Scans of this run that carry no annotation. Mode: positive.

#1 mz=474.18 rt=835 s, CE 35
344.80 100
183.01 73
456.22 65
457.33 27
292.03 26
361.21 24
438.21 21
342.40 17
385.34 16
343.26 15

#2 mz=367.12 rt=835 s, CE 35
205.02 100
205.98 78
350.18 9
254.20 5
192.04 5

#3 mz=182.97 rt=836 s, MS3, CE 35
164.99 100
146.92 28
128.84 13

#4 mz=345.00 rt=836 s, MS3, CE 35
239.11 100
183.24 68
146.98 31

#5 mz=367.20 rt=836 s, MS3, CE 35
205.05 100

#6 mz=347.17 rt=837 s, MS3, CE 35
167.12 100
329.25 65
184.90 53
248.98 12

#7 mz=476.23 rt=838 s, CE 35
182.93 100
344.75 28
164.90 4

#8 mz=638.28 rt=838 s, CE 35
344.92 100
506.94 76
509.22 61
183.01 55
600.33 23
620.45 20
629.37 20
576.77 13
574.16 11
560.36 10

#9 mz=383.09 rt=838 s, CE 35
293.05 100
325.16 55
365.51 27
254.84 26
204.98 22
308.40 22
199.98 20
373.33 20
321.08 19
335.10 17

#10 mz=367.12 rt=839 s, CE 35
204.99 100
206.11 36

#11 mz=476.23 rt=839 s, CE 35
182.98 100
184.07 46
345.84 30
344.83 19
295.05 15
468.12 12
165.17 7
433.33 7
469.31 7
459.27 6

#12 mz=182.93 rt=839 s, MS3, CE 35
164.98 100
147.01 38
128.90 10

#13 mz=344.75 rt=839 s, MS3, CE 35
182.87 100
327.95 98
202.80 29

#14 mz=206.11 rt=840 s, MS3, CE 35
176.53 100

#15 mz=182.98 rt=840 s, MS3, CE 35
164.81 100
147.00 51
128.69 6

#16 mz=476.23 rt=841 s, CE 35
183.04 100
344.90 27
164.99 7
146.83 5

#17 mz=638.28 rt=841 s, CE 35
345.10 100
507.05 54
182.96 46
344.43 44
509.11 25
582.94 24
628.99 20
465.55 10
602.03 9
527.36 9

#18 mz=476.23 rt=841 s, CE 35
182.97 100
184.06 46
345.39 39
165.03 14
459.00 13
295.03 10
467.90 10
344.41 10
466.72 9
346.17 9

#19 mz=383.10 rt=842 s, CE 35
292.98 100
323.27 56
337.26 48
364.42 41
366.23 39
365.55 31
352.46 30
335.17 28
197.03 27
225.12 25

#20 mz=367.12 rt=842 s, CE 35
205.01 100
206.06 49

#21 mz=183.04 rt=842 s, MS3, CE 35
164.97 100
146.95 58
129.06 11

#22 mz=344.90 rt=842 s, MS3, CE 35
248.39 100
183.01 51

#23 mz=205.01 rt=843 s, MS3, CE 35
164.75 100
205.40 60

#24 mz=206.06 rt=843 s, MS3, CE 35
200.24 100
140.97 50

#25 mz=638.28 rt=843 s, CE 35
344.93 100
506.89 54
509.26 43
183.04 42
344.30 15
620.50 13
591.77 8
564.34 7
427.23 6
288.66 5

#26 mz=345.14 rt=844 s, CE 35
182.95 100
230.03 75
229.03 58
213.20 34
146.82 33
287.10 25
326.92 23
307.27 22
164.99 22
129.09 18

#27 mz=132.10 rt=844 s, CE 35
85.94 100

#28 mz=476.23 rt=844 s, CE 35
182.95 100
184.06 42
344.93 29
345.95 25
467.99 10
458.69 7
165.95 7
450.95 7
421.35 6
294.89 5

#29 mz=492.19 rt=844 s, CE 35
147.91 100
330.23 74
474.25 37
483.09 29
442.72 27
344.97 27
362.88 27
464.08 24
183.08 18
479.88 15

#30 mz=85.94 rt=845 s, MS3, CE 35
68.81 100

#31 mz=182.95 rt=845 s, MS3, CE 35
165.08 100
146.91 51

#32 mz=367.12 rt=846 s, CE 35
204.99 100

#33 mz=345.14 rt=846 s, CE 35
182.94 100
230.01 25
213.01 16
327.02 16
335.78 9
164.89 9
147.01 8
229.00 8
294.42 7
198.25 7

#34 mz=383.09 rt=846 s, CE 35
292.97 100
205.01 35
228.70 27
269.00 26
348.02 19
374.69 18
310.98 17
324.40 14
253.98 14
201.14 13

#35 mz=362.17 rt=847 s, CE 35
344.99 100
344.26 74
298.63 24
243.19 19
228.98 17
335.36 16
201.28 14
320.89 8
324.77 6
147.17 5

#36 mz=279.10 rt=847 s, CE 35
261.03 100

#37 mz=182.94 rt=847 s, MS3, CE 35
165.12 100
147.03 95

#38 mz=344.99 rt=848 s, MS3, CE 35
325.93 100
83.71 18
269.44 18
327.43 7
158.05 6
231.14 6

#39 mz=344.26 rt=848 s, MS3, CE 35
326.21 100
213.09 22
133.90 17
231.14 14
254.17 11
214.80 10
300.26 6
243.42 6
297.45 5

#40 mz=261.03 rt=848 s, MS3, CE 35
242.95 100
214.99 38
213.09 24
167.10 14
150.03 11

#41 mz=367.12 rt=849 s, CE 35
205.05 100

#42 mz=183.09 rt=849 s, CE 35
164.99 100
146.94 50
129.01 11

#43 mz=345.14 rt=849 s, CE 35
183.03 100
213.08 30
164.85 25
287.02 19
211.06 19
335.71 18
280.67 11
321.43 9
116.02 9
270.04 5

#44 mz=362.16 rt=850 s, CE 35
344.80 100
344.14 55
229.11 28
243.17 14
200.09 11
183.08 9
215.21 9
270.19 8
198.87 8
343.06 7

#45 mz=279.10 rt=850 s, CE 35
261.04 100

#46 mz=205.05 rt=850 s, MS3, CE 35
74.73 100

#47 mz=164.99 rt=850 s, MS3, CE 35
146.96 100
128.92 32

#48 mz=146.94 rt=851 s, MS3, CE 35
68.89 100
128.78 34
111.01 26
64.17 7
100.69 7

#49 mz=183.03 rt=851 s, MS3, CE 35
165.06 100
146.98 29
128.75 15

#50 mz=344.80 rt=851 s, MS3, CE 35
326.28 100
231.03 15
212.08 15
213.24 11
308.47 10
148.16 6

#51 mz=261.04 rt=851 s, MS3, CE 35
243.07 100
214.95 35
213.12 25
150.00 9
167.09 8

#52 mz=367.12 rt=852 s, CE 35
205.00 100

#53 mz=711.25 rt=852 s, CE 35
367.24 100
613.20 5
560.24 4
546.10 4

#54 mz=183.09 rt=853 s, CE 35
164.93 100
146.82 43
128.96 11

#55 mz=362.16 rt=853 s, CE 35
344.23 100
344.98 84
243.18 30
182.78 21
326.17 20
200.78 17
341.65 16
229.08 15
215.06 10
245.27 8

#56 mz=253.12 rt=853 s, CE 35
182.06 100
235.08 81
119.95 57
207.15 20
206.20 5

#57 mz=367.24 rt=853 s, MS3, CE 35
205.04 100

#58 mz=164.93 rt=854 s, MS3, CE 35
146.93 100
128.93 25

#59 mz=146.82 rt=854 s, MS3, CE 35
68.92 100
129.12 41
110.86 14
85.10 6
100.84 4

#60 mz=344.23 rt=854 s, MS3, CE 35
326.14 100
245.26 33
327.03 19
210.89 13
183.19 11
120.11 9
242.83 9
324.34 5

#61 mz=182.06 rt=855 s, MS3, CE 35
164.91 100
136.02 20

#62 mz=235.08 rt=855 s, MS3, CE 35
120.02 100
207.04 10

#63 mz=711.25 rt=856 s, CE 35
367.18 100
529.21 7
392.25 6

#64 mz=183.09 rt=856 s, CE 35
164.91 100
146.86 53
128.89 9

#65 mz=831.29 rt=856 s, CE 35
367.41 100
487.14 86
412.91 21
259.28 17
602.52 8

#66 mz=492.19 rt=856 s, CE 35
147.99 100
330.15 47
474.17 18
483.03 17
394.22 15
473.17 11
435.86 10
325.12 9
433.62 8
448.57 6

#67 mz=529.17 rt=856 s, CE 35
367.19 100
347.20 30
205.00 6
368.31 4

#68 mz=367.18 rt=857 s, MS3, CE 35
205.10 100

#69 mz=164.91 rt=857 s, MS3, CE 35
146.92 100
128.90 22

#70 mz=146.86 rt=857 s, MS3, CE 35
68.88 100
128.93 32
111.28 11
82.94 5
86.78 4

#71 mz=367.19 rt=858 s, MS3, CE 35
205.07 100

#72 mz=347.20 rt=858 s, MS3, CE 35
185.00 100
328.79 22
311.38 19
245.25 14
248.84 11
234.94 8

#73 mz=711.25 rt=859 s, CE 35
367.26 100
702.69 5
373.25 5

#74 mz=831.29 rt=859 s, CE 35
487.24 100
486.56 46
813.70 22
367.33 22
668.96 20
733.10 19
603.44 16
716.83 16
823.24 15
786.15 14

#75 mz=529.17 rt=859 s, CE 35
367.14 100
347.15 35
368.21 8
205.03 5

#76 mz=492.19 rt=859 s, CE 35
148.04 100
483.29 46
330.19 40
183.09 18
482.66 15
474.28 12
394.15 8
345.20 7
310.02 6
367.29 6

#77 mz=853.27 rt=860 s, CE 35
691.32 100
529.26 25
671.33 22
692.48 16
509.33 14
672.23 5

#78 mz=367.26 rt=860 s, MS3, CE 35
205.06 100

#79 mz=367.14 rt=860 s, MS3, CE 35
205.03 100

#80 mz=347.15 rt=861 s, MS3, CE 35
249.29 100
235.28 46
289.02 20

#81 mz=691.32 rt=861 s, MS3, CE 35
529.30 100
509.31 25
367.17 14
530.31 9
347.21 5

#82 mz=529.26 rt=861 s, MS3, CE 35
367.22 100
347.07 23
368.21 11
205.13 9

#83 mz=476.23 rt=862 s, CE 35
183.00 100
344.85 30
146.91 8
164.99 6

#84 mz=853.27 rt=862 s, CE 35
691.34 100
671.42 27
529.28 24
692.45 11
509.29 11

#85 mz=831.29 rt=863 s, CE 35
560.61 100
367.19 83
599.16 60
781.80 51
487.06 40
809.37 40
336.60 39
471.41 38
812.42 37
477.06 32

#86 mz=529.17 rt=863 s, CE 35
367.27 100
347.20 37
368.18 8
205.05 7

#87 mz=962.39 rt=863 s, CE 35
669.07 100
507.09 27
487.40 19
325.36 19
711.02 13
367.54 8
882.41 6
344.79 5
831.38 4

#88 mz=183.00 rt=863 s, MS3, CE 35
164.89 100
146.99 55
128.95 18
171.82 9

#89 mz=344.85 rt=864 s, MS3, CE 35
168.11 100
182.89 16

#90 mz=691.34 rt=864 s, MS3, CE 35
529.20 100
509.35 31
367.35 9
347.10 8
530.21 5
510.23 4

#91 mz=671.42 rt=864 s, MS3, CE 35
509.29 100
510.35 24
347.15 8

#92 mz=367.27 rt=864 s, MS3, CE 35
205.04 100

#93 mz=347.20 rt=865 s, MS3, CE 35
329.05 100
185.04 74
249.09 22
199.12 11

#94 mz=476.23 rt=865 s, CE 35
183.02 100
344.87 29
165.02 10
146.92 5

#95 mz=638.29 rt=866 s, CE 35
344.90 100
183.02 63
506.82 55
606.62 4

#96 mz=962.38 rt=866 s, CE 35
668.76 100
831.10 83
486.85 83
344.97 81
888.71 49
580.21 44
702.17 41
864.28 38
863.47 35
554.42 30

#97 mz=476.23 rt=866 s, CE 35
182.93 100
184.00 58
346.01 24
344.86 23
165.03 13
459.42 8
294.92 8
165.90 7

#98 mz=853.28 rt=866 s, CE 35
691.35 100
529.38 20
671.32 19
692.35 8
509.26 4

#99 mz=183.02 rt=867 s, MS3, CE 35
164.91 100
146.99 48
128.96 14
111.00 7

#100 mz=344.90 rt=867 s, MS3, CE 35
182.73 100

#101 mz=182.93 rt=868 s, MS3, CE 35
164.91 100
146.83 40
128.86 4

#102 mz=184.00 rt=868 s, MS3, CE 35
165.73 100
148.09 17

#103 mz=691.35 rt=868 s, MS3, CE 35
529.29 100
509.35 21
367.22 10
530.39 8
347.17 6

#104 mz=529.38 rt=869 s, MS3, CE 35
367.20 100
347.24 8
205.12 6
348.19 5

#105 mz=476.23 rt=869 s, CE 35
182.98 100
345.00 25
165.00 9
344.28 6
146.94 5

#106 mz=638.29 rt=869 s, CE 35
344.90 100
182.99 52
506.86 51
324.98 9
621.24 6
539.98 4
628.95 4

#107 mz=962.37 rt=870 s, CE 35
344.91 100
736.44 57
324.91 47
830.24 35
872.14 32
838.56 31
944.52 26
507.32 22
709.08 19
733.00 14

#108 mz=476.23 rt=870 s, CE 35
182.94 100
183.96 61
344.92 25
345.97 18
459.09 13
164.96 10
468.30 10
344.26 9
367.28 6
165.96 5

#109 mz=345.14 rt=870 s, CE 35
183.07 100
327.21 25
336.26 21
213.01 12
230.29 9
306.92 7
285.20 6
231.87 5
156.13 5

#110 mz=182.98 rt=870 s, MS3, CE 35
165.01 100
146.80 53
128.98 11
98.94 7

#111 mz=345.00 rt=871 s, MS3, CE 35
182.90 100

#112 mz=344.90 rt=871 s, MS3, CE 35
260.38 100
182.94 93
269.66 79
294.38 79

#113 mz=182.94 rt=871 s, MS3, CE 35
146.85 100
164.96 83
128.74 10
154.23 5

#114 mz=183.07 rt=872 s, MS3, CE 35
147.06 100
165.17 78

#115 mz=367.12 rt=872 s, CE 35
205.07 100

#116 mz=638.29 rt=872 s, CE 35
344.97 100
506.91 41
182.97 39
629.71 9
548.26 6
349.12 5
194.34 4

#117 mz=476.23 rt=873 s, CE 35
182.93 100
184.07 43
346.07 28
344.63 14
165.20 8
367.27 7
345.26 6
165.86 4

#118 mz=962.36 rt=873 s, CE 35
940.61 100
831.07 81
669.05 56
830.22 36
487.25 31
825.61 23
506.76 14
325.08 13
344.97 10
805.67 7

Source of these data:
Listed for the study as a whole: food metagenome, blank sample
MS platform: LTQ-FT (Thermo Fisher Scientific)
Sample: food: Pork hum; organism: food metagenome
Dataset: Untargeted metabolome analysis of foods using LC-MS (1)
